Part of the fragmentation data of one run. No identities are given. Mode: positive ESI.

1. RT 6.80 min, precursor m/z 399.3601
135.0733; 38
173.0712; 41
194.0752; 36
271.1473; 100
273.1664; 38
277.2204; 44
307.1632; 41
310.3068; 33
311.2927; 43
325.3200; 37
330.3683; 44
375.1734; 45
377.7063; 43
388.2251; 43
396.1704; 42
397.2364; 46
397.2888; 38
397.7485; 37

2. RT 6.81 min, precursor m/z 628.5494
177.1371; 44
236.9322; 42
283.2629; 61
303.1480; 39
406.2633; 50
461.2785; 54
485.2896; 40
501.2743; 36
550.3121; 43
554.2781; 44
563.4237; 39
572.0823; 47
582.8328; 55
588.0524; 54
591.9873; 42
626.2274; 100
626.3021; 38
626.8593; 45

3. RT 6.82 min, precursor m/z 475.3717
141.1654; 66
247.1079; 63
266.1045; 100
284.2590; 97
312.2939; 57
323.2161; 64
336.1991; 70
384.2277; 69
389.9520; 57
391.8406; 57
391.9509; 57
399.3094; 79
413.1996; 57
428.2740; 63
439.3409; 78
461.3550; 69
472.3883; 58
473.3380; 60

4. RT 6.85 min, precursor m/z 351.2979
133.1008; 55
156.0716; 56
169.1173; 61
218.1679; 44
233.0823; 34
248.2577; 47
279.2388; 64
293.2409; 43
295.2687; 52
300.1653; 61
313.3010; 30
318.2128; 48
327.0094; 31
331.2806; 51
333.3049; 55
349.1797; 100
349.2336; 40
349.2633; 36

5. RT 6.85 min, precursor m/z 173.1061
90.8902; 100
128.9550; 78
128.9844; 75
148.1155; 59
155.1035; 90
171.0873; 78

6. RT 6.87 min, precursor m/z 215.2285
95.9135; 14
117.0746; 94
117.0922; 92
121.0158; 90
143.0685; 100
147.0062; 82
168.0375; 80
170.0765; 82
185.0914; 61
201.2209; 73
213.0226; 94
213.1359; 84

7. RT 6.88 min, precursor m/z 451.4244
109.1062; 90
133.0872; 100
135.0042; 56
169.8845; 59
205.0158; 71
227.0577; 69
278.8736; 71
283.1772; 69
307.1849; 69
350.1943; 88
393.1706; 63
423.2001; 92
429.2644; 76
431.2706; 69
442.3131; 90
447.1899; 71
448.2806; 59
449.2885; 64

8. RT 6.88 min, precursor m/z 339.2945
149.8477; 26
174.9881; 56
183.7914; 47
193.0844; 58
195.8039; 40
212.1028; 95
216.1341; 49
263.2401; 77
278.2127; 42
291.0814; 82
293.6983; 100
296.7792; 44
306.9617; 65
309.2497; 58
311.1401; 26
321.2773; 63
335.6639; 47
337.0906; 77

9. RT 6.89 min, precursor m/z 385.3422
87.0278; 63
123.0802; 67
200.2285; 90
203.1678; 51
223.8902; 56
239.0481; 90
254.2389; 59
267.1973; 62
278.1098; 71
282.2771; 63
285.2910; 67
290.1519; 100
292.9587; 57
299.1771; 78
302.6846; 94
343.1985; 68
345.2165; 54
383.2816; 76

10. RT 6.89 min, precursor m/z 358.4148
191.1756; 64
213.0778; 67
240.2804; 51
250.1022; 49
263.1562; 54
267.0249; 51
295.1941; 51
301.8473; 65
312.2633; 46
318.1709; 56
322.3439; 100
340.3512; 46
341.2032; 51
341.2326; 52
341.3641; 77
342.3636; 59
348.1900; 77
356.2773; 55

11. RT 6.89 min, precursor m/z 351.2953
128.9462; 49
165.1812; 51
218.1771; 63
221.2331; 33
227.0668; 43
237.2178; 45
268.0079; 43
289.0242; 49
289.0851; 37
293.2688; 36
310.1568; 54
315.1218; 58
315.2066; 37
318.2419; 48
331.2912; 51
337.6687; 35
349.1839; 100
349.2677; 63

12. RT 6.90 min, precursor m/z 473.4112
127.0706; 90
133.0876; 100
165.1607; 100
185.1293; 69
241.9584; 95
248.1296; 69
249.2092; 81
281.1949; 67
299.2563; 90
328.2961; 84
355.2251; 98
367.2108; 88
382.1759; 71
382.9233; 69
393.3127; 83
419.3076; 84
433.1822; 71
471.1541; 71

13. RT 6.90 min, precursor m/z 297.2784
124.8750; 54
138.1252; 42
153.1249; 56
179.1403; 63
199.1655; 82
208.0531; 70
221.2242; 46
231.9539; 54
257.2536; 100
261.2292; 66
261.2517; 52
266.9989; 82
277.2079; 31
278.9036; 15
295.1530; 69
295.2385; 54

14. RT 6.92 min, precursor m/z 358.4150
159.0066; 53
220.9487; 59
269.2372; 57
271.7837; 42
281.2479; 46
282.2400; 47
283.2606; 47
297.9628; 44
317.6630; 56
340.3499; 100
341.3026; 28
341.3571; 48
342.2217; 51
356.2849; 51

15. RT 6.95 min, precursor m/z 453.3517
84.0588; 45
191.1777; 47
251.1190; 67
255.2259; 48
257.0446; 44
267.1965; 48
268.0919; 47
315.1810; 45
341.6953; 52
347.2909; 48
359.1732; 39
360.8536; 45
363.3112; 41
414.1875; 38
414.2158; 44
442.2658; 42
451.1998; 60
451.3172; 100

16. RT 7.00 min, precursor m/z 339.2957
179.1773; 35
188.8763; 66
230.1385; 68
239.1677; 57
246.7424; 57
265.2130; 62
271.2655; 77
284.2360; 69
293.2444; 42
296.2271; 49
298.9732; 85
301.2144; 100
318.1597; 77
321.2019; 72
326.9879; 75
336.7435; 75
336.7947; 48
337.1060; 54

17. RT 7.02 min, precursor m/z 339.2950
100.9340; 100
217.0296; 52
241.1762; 45
271.9781; 54
278.1467; 48
303.2843; 46
312.7281; 61
320.2212; 72
320.2513; 19
321.3170; 52
337.0733; 42
337.1062; 72
337.2853; 54

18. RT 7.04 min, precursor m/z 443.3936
103.0504; 37
155.8661; 34
166.0833; 50
171.0960; 42
173.0932; 40
189.1181; 39
215.8498; 39
232.1335; 50
255.2262; 65
257.1770; 36
264.2365; 41
317.2178; 53
330.1785; 35
378.9898; 55
397.3183; 53
401.2672; 46
441.2210; 39
441.2493; 100

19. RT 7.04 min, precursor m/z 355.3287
106.8608; 68
117.0517; 63
130.0699; 74
141.1238; 77
151.1617; 84
181.1924; 74
187.0574; 58
216.0519; 74
218.1955; 63
229.9435; 72
233.0744; 98
245.2287; 72
263.2314; 72
267.2665; 61
288.0786; 88
288.1360; 100
315.1406; 65
331.3038; 67

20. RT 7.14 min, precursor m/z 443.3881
199.1404; 34
227.1720; 36
235.1291; 35
263.8413; 39
268.1320; 33
269.0844; 34
283.1641; 37
289.1429; 30
335.2123; 34
357.1973; 28
383.3093; 37
393.2578; 29
411.2337; 43
425.3362; 30
425.3814; 40
441.2260; 32
441.7613; 32
443.3846; 100

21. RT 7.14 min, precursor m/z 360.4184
131.0018; 81
144.0941; 36
173.0770; 60
180.0899; 64
199.1039; 75
203.1595; 51
247.0182; 70
268.3014; 100
314.3383; 40
317.1815; 60
340.3585; 57
341.3081; 69
342.3146; 66
343.3463; 47
353.2253; 60
354.6967; 60
358.2173; 70
358.3755; 36

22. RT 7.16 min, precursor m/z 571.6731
171.0981; 71
221.9590; 73
226.0754; 71
243.1456; 70
287.1159; 66
329.2272; 61
329.8811; 71
376.2083; 88
410.2373; 69
439.2759; 80
489.7713; 80
502.6625; 64
564.6543; 69
565.2172; 93
566.1070; 76
568.1639; 100
569.8396; 73
569.9631; 69

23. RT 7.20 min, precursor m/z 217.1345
109.0501; 76
129.0366; 41
158.9968; 65
161.0984; 98
164.1061; 94
177.0210; 75
182.1117; 60
183.1229; 100
189.1420; 89
193.1231; 60
211.2010; 63

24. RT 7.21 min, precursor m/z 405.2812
107.0889; 36
131.0040; 33
149.1420; 32
248.1923; 53
266.2125; 36
267.1573; 35
286.1690; 35
302.1966; 39
303.1823; 65
325.2671; 100
326.2703; 76
362.3570; 52
371.3065; 53
371.7996; 54
372.8189; 54
389.1952; 36
395.2845; 52
403.2738; 36

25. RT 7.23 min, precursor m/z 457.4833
125.0929; 75
135.0434; 78
181.0683; 73
185.1615; 93
199.1146; 87
207.1324; 78
211.2110; 80
229.2189; 78
247.2304; 73
263.1074; 85
297.1355; 78
299.2593; 77
324.3268; 75
374.6535; 73
384.3532; 87
390.2554; 100
422.9662; 73
436.7094; 85

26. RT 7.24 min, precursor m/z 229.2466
97.1000; 62
103.0717; 59
122.1017; 58
135.1127; 55
153.1285; 100
154.1359; 60
157.1275; 59
158.9689; 72
159.1396; 55
170.0074; 53
173.1577; 64
182.9583; 53
184.0933; 55
189.1116; 80
201.1839; 76
209.1421; 56
209.1855; 64
227.0543; 54

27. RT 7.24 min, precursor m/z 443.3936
122.8571; 60
135.1150; 56
170.1541; 71
173.0739; 70
198.1189; 98
220.7563; 82
259.1133; 54
263.1072; 63
268.1606; 78
269.0347; 67
309.9250; 65
311.2937; 100
315.2307; 75
355.1906; 57
357.7531; 59
424.7237; 92
425.3022; 60
433.4341; 57

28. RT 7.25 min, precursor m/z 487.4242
124.0755; 100
148.0768; 76
175.0773; 78
203.1306; 73
255.9293; 59
288.7902; 85
337.1088; 59
359.0341; 100
387.2026; 61
422.2583; 64
441.2332; 98
441.2666; 66
441.3335; 59
473.3371; 59
476.7681; 93
484.3853; 68
485.1175; 92
485.2253; 59

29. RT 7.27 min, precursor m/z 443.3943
130.0627; 54
153.0904; 57
175.8500; 50
177.1218; 49
179.1696; 48
185.0914; 41
191.1040; 55
259.0786; 40
271.1414; 60
289.2170; 100
311.2930; 55
317.2096; 51
325.3172; 53
329.1909; 48
350.7085; 52
396.3417; 64
441.2665; 68
441.3761; 60

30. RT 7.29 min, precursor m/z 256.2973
78.0824; 54
96.1006; 32
102.0946; 60
105.9119; 62
131.0904; 95
169.0760; 48
173.0059; 75
206.1198; 100
237.2327; 66
240.9963; 71

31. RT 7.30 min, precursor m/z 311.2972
105.0759; 80
134.9948; 75
157.9644; 91
161.0988; 73
183.2277; 71
195.1414; 89
202.0204; 73
219.2157; 100
238.1501; 82
240.7430; 65
240.8882; 58
243.9712; 71
272.8806; 62
275.2560; 67
278.1459; 78
292.1958; 80
309.1338; 76
309.2318; 96

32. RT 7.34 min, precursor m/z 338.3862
109.1020; 26
125.0953; 33
135.0019; 31
137.1492; 39
156.1390; 31
158.1022; 35
161.1369; 40
201.0742; 33
205.1954; 27
240.2249; 35
248.2456; 36
251.2459; 34
254.2388; 27
282.3239; 34
303.3056; 30
320.3720; 27
321.3144; 100
322.3198; 64

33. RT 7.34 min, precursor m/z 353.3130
151.0682; 15
157.0829; 16
171.9790; 14
198.1921; 13
218.1683; 13
226.2728; 13
232.1357; 15
270.1625; 17
303.3057; 16
313.2417; 15
321.3008; 19
321.3319; 14
329.6822; 18
331.2989; 16
338.3404; 100
339.3310; 16
350.7570; 17
351.2439; 13

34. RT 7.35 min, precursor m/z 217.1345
74.9924; 72
75.9744; 100
91.0574; 50
107.0827; 81
174.9881; 58
213.1330; 80
215.0869; 70

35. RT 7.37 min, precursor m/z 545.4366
133.0850; 48
173.0873; 47
197.0954; 63
225.0740; 51
245.1355; 53
282.2571; 61
283.2443; 51
415.2343; 48
441.3176; 51
460.0538; 49
471.3615; 49
482.3561; 52
494.7781; 72
509.1931; 59
517.9966; 58
529.4003; 52
535.8486; 52
543.3077; 100

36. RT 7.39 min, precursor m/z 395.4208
131.0836; 83
147.1146; 62
149.0228; 60
240.0519; 73
267.0961; 60
280.7708; 100
296.1073; 68
296.1758; 79
305.0744; 73
307.1671; 52
315.2627; 78
319.2292; 59
320.9382; 65
352.2831; 59
353.2889; 78
371.2446; 68
375.1815; 62
393.1938; 68

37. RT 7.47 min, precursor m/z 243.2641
163.1008; 55
163.1567; 79
170.8431; 57
174.1468; 74
180.1166; 11
223.2001; 100
225.1398; 74
241.1760; 77

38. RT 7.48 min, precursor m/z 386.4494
133.0873; 11
174.0889; 11
192.9213; 10
195.0305; 10
215.8669; 11
217.0791; 11
251.2239; 11
260.0950; 14
264.1903; 10
273.0388; 13
275.2201; 11
339.1954; 18
361.2366; 13
367.3901; 11
368.3805; 100
369.3814; 18
370.3944; 15
384.1932; 12

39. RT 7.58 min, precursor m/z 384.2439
112.0273; 57
153.0977; 56
214.0374; 40
232.0689; 46
269.1297; 53
273.0627; 57
296.1390; 42
300.1760; 38
303.1526; 43
323.2564; 49
324.3530; 50
325.2022; 81
338.3307; 41
339.2794; 65
344.1538; 39
351.3832; 43
368.3803; 100
382.2960; 41

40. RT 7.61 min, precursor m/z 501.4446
172.0597; 52
195.0915; 60
216.0773; 67
245.1345; 42
272.0759; 44
283.2595; 52
312.2603; 52
314.2777; 62
319.1506; 55
334.1413; 57
336.1925; 45
339.2366; 56
379.9030; 49
469.7550; 61
485.2841; 61
486.3983; 45
498.3361; 62
499.3593; 100

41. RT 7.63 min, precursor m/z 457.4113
137.0909; 67
165.0353; 71
211.1214; 89
306.9093; 87
312.2526; 80
318.6928; 85
360.2008; 55
395.1776; 87
398.7541; 71
415.2057; 85
415.2747; 73
421.1800; 56
424.3194; 82
442.3214; 60
447.7371; 67
454.7377; 76
454.7716; 100
455.3617; 58

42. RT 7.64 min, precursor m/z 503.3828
83.9605; 26
135.1221; 26
246.1401; 25
264.9250; 21
302.7849; 23
327.1683; 32
347.6776; 22
351.1670; 21
383.2659; 29
441.2213; 25
462.9522; 30
484.3598; 22
485.1485; 25
501.0170; 21
501.3015; 54
501.3707; 100
501.8191; 34
501.8637; 28

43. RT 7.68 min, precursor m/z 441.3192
187.0921; 84
213.1706; 68
236.9296; 69
245.0264; 49
256.0825; 79
285.1900; 56
295.2452; 47
333.1818; 53
336.1599; 76
341.2287; 63
341.9091; 46
369.6630; 54
371.1797; 47
381.3100; 100
421.2820; 54
439.0502; 50
439.2754; 59
441.3212; 49

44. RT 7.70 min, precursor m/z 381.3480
95.0054; 61
107.9637; 67
113.0257; 60
123.0425; 66
145.1012; 64
178.1213; 54
188.9639; 54
227.0484; 58
228.1894; 51
319.2007; 46
319.2576; 52
323.6677; 64
335.2699; 57
341.2064; 51
350.7975; 100
379.2127; 49
379.3445; 60
379.7477; 72

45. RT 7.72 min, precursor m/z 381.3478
109.0602; 71
133.0296; 71
135.0016; 65
147.1217; 59
219.1389; 61
275.1997; 71
315.7609; 68
319.1969; 70
322.8410; 61
336.8822; 68
338.1801; 64
339.2606; 100
361.2850; 91
362.8679; 70
363.2205; 64
378.7940; 62
379.1814; 83
379.2306; 61

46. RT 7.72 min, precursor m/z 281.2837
99.0788; 48
109.1018; 48
111.1137; 45
119.0880; 45
135.1190; 60
137.1000; 71
139.1113; 60
139.1418; 46
151.1388; 51
153.1320; 50
165.1259; 51
179.1399; 64
189.1635; 60
193.1614; 49
217.1896; 61
221.2356; 73
245.2265; 89
263.2398; 100

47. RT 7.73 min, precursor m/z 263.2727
109.1060; 26
151.8786; 26
165.1552; 35
175.0299; 21
220.1181; 44
225.0197; 45
245.2285; 39
253.1479; 49
256.1267; 13
261.1352; 100

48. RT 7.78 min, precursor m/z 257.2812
137.1283; 87
177.1694; 80
195.1779; 100
204.1051; 98
212.8427; 65
219.2161; 52
222.2229; 94
223.8605; 59
231.9388; 98
238.1536; 78

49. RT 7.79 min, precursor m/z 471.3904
145.1133; 26
175.0933; 30
201.9951; 27
231.1996; 25
313.2736; 23
365.9913; 22
370.7198; 29
371.9239; 13
426.3582; 17
433.2151; 22
451.3404; 18
454.3260; 22
455.2809; 27
455.3107; 15
468.3459; 15
469.2335; 19
469.2667; 27
469.3517; 100

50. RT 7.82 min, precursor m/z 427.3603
91.0537; 15
132.9864; 15
235.1657; 15
249.2156; 22
275.2632; 19
291.9890; 22
345.2746; 23
359.0313; 15
359.2764; 15
368.3026; 19
389.1994; 20
393.1946; 15
399.2077; 15
409.3350; 14
411.3668; 15
412.3644; 15
425.2867; 100
425.3437; 33

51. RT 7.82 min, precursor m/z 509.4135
211.1390; 56
226.9470; 48
249.1371; 72
325.2744; 58
383.9524; 56
387.9598; 86
414.2984; 70
433.2032; 50
437.3136; 63
461.7503; 72
485.8068; 70
491.3749; 53
493.3983; 50
506.3442; 70
507.2587; 97
507.3319; 100
507.3522; 50
507.3634; 73

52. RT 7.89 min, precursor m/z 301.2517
103.0803; 55
123.1199; 55
136.1187; 36
158.9214; 44
194.9637; 40
237.2115; 56
240.2427; 68
241.2437; 39
257.2450; 24
258.2522; 100
259.2493; 49
275.2496; 37
276.2708; 34
277.2649; 43
281.1413; 41

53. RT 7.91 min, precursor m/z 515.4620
127.9810; 69
239.2258; 66
251.1391; 90
339.2985; 66
367.2343; 71
371.2534; 63
376.1507; 87
397.2541; 65
402.3355; 71
410.2942; 63
430.1067; 74
432.2638; 74
455.3711; 76
508.8571; 73
512.3583; 66
512.9730; 100
513.2766; 87
513.3337; 87

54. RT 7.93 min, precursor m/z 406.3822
191.8505; 41
230.1301; 56
231.9965; 54
249.1874; 44
286.8733; 51
293.7703; 52
310.2693; 51
321.2349; 46
347.2848; 63
349.3164; 46
360.2957; 58
360.3292; 100
383.2937; 45
388.3167; 51
389.3252; 70
400.2542; 59
404.1656; 54
406.3792; 58

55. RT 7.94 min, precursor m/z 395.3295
184.9887; 79
186.9699; 74
197.0648; 72
248.9424; 68
263.1177; 65
302.9377; 79
327.9972; 70
332.1841; 61
332.2675; 95
350.2432; 95
353.2889; 60
354.2921; 100
355.3267; 60
356.2013; 68
368.0965; 68
393.1118; 61
393.2136; 77
395.3284; 63

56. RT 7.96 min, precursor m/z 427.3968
95.0870; 100
110.1062; 60
133.1010; 63
141.9614; 61
143.9816; 72
213.1242; 75
245.2726; 82
251.1292; 65
253.0060; 60
270.1035; 100
278.9002; 67
314.9946; 60
351.2751; 63
411.3139; 70
422.7826; 74
425.2646; 95
425.7298; 65
427.3995; 70

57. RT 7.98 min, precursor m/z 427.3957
115.9558; 67
141.1848; 100
184.8803; 65
192.1343; 100
217.0293; 75
217.1847; 69
256.8156; 76
263.0561; 71
295.2009; 98
321.2025; 55
322.4020; 65
379.2016; 82
385.8613; 86
387.2346; 65
393.3403; 84
407.3320; 69
411.2777; 73
425.2882; 63

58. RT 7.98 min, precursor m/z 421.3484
225.1366; 38
259.2964; 44
287.9966; 45
308.1588; 53
318.2880; 41
337.1788; 49
339.2100; 42
351.2305; 60
363.7221; 100
370.3024; 49
375.8761; 47
376.3547; 45
381.3088; 49
403.2015; 48
416.4680; 38
419.1605; 68
419.2733; 79
419.3163; 49

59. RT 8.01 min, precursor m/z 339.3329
98.9839; 100
105.1290; 10
109.1040; 69
167.1412; 58
209.1365; 56
222.1722; 81
229.0561; 73
231.0785; 35
265.2488; 55
273.1372; 64
293.1117; 87
295.2553; 71
296.8921; 44
321.2913; 50
322.3195; 61
337.1164; 60
337.1785; 53
339.3314; 74

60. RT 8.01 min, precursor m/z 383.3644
124.8638; 51
155.0144; 52
187.9914; 54
226.9286; 50
239.2417; 55
248.1701; 43
300.2000; 49
328.2344; 45
338.3334; 100
339.3419; 49
340.3469; 44
341.1868; 87
343.1724; 51
359.1740; 48
359.2004; 46
361.1887; 46
371.8624; 46
381.3259; 59

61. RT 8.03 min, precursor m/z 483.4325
95.0928; 23
124.1178; 23
153.0978; 22
171.0977; 47
189.1091; 22
202.0913; 21
251.2427; 21
259.1874; 25
315.2065; 21
352.8546; 23
439.1301; 42
440.1300; 48
441.1320; 100
442.1256; 34
443.1463; 38
480.2322; 22
481.2580; 35
481.3443; 34

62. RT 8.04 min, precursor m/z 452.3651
160.9727; 67
177.1084; 81
187.1547; 79
195.9932; 73
202.1620; 60
213.1155; 65
248.8416; 81
252.0603; 56
287.6824; 100
348.2418; 59
351.1819; 57
365.1048; 78
371.1568; 57
395.9336; 57
409.3667; 67
435.3551; 57
449.3228; 57
450.3239; 78

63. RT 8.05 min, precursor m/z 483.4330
108.0507; 29
118.0547; 27
125.0941; 27
127.0371; 29
173.0770; 27
207.1643; 27
227.1256; 45
239.2319; 48
339.2358; 32
363.8095; 39
439.1159; 36
440.1340; 79
441.1314; 100
441.1832; 34
442.1286; 34
443.1357; 28
481.2717; 41
481.3630; 41

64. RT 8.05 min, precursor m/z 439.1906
95.0483; 36
135.0020; 41
143.0757; 46
169.1927; 36
235.2175; 54
244.1365; 40
251.1451; 36
286.2600; 41
352.3542; 33
372.2045; 31
381.2974; 53
397.1664; 36
399.1479; 52
416.9069; 52
423.3519; 51
436.3152; 59
437.2290; 39
437.3127; 100

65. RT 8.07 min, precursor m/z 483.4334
97.0435; 33
111.1152; 42
117.1440; 42
201.0885; 34
207.1043; 42
210.1368; 48
227.1396; 38
228.1328; 40
257.0902; 33
286.9171; 38
364.0907; 35
383.3331; 32
439.1279; 40
441.1270; 100
442.0667; 34
443.1118; 36
452.3014; 44
481.3650; 72

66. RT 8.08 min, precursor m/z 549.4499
98.9861; 24
219.2103; 20
247.2310; 20
261.1297; 24
268.1190; 23
283.1541; 25
318.7110; 20
323.2354; 26
339.2983; 24
370.2722; 23
381.3015; 26
396.1758; 23
465.3495; 21
479.3455; 20
530.8121; 25
546.3575; 21
547.3599; 100
549.4562; 21

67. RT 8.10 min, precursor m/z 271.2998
113.0175; 67
115.9602; 82
125.1399; 63
128.9531; 84
135.9610; 100
151.9428; 82
153.1275; 67
158.9794; 51
160.9830; 76
189.9998; 67
233.1498; 63

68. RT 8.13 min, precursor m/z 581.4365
103.0421; 58
132.9863; 58
174.0234; 63
242.1102; 49
299.1428; 57
381.2911; 54
423.2167; 42
429.2770; 54
493.8801; 64
545.3350; 56
545.4226; 46
563.3308; 48
566.4242; 100
578.3668; 50
578.9158; 52
579.3798; 64
579.4099; 71
579.5911; 54

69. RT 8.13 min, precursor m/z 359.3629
111.1172; 14
123.1134; 17
125.1287; 16
158.9617; 13
247.1995; 8
249.2578; 14
267.2650; 100
268.2744; 9
269.9402; 9
285.2720; 24
329.7618; 15
339.3421; 13
341.3028; 47
341.7439; 9
342.3033; 11
342.3291; 13
357.2535; 10
357.3269; 16

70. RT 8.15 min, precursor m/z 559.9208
101.0619; 91
137.0585; 81
169.1229; 98
235.1443; 96
393.2104; 67
413.2216; 98
494.6633; 63
518.3458; 76
537.3472; 69
553.0389; 91
556.3104; 85
556.3855; 70
557.3934; 67
557.8558; 100
558.2554; 70
558.3071; 85
558.3447; 63
558.3823; 72

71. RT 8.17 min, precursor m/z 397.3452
95.0502; 28
97.0670; 30
126.0409; 34
133.0759; 45
142.0706; 30
161.9388; 32
241.1915; 28
248.2144; 48
250.8173; 26
275.9967; 42
337.3143; 28
346.2360; 28
354.3332; 26
378.2995; 35
379.2983; 30
381.3130; 28
395.2386; 38
395.3637; 100

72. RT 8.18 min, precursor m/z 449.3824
124.1246; 69
145.0895; 7
169.0346; 50
283.1842; 57
381.2958; 100
385.2403; 52
388.2185; 22
429.3266; 51
442.0373; 28
446.0295; 17
447.1188; 39
447.2992; 57
447.3671; 43

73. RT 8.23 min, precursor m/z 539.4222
107.0498; 30
150.0623; 23
174.0759; 18
215.0988; 29
230.2145; 23
235.0955; 19
275.2731; 27
278.1499; 20
332.1732; 26
359.2086; 28
371.1035; 27
456.2757; 20
485.2849; 30
507.3001; 28
513.3513; 24
536.3696; 20
537.3676; 100
537.8401; 21

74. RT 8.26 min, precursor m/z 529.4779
107.9639; 60
212.1696; 73
253.1391; 75
313.2700; 82
361.0967; 67
416.9312; 70
433.5137; 60
441.1589; 73
467.6531; 65
470.2518; 80
475.8831; 60
480.4394; 62
480.8189; 100
496.2623; 65
510.3929; 65
512.4091; 68
527.3748; 82
527.4177; 77

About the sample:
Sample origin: Homo sapiens
Instrument: maXis
This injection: extract: ethanol-water (1:1); material: skin swab; clinical group: healthy; method: electrospray ionization (positive), C18 reverse phase, maXis Impact
Data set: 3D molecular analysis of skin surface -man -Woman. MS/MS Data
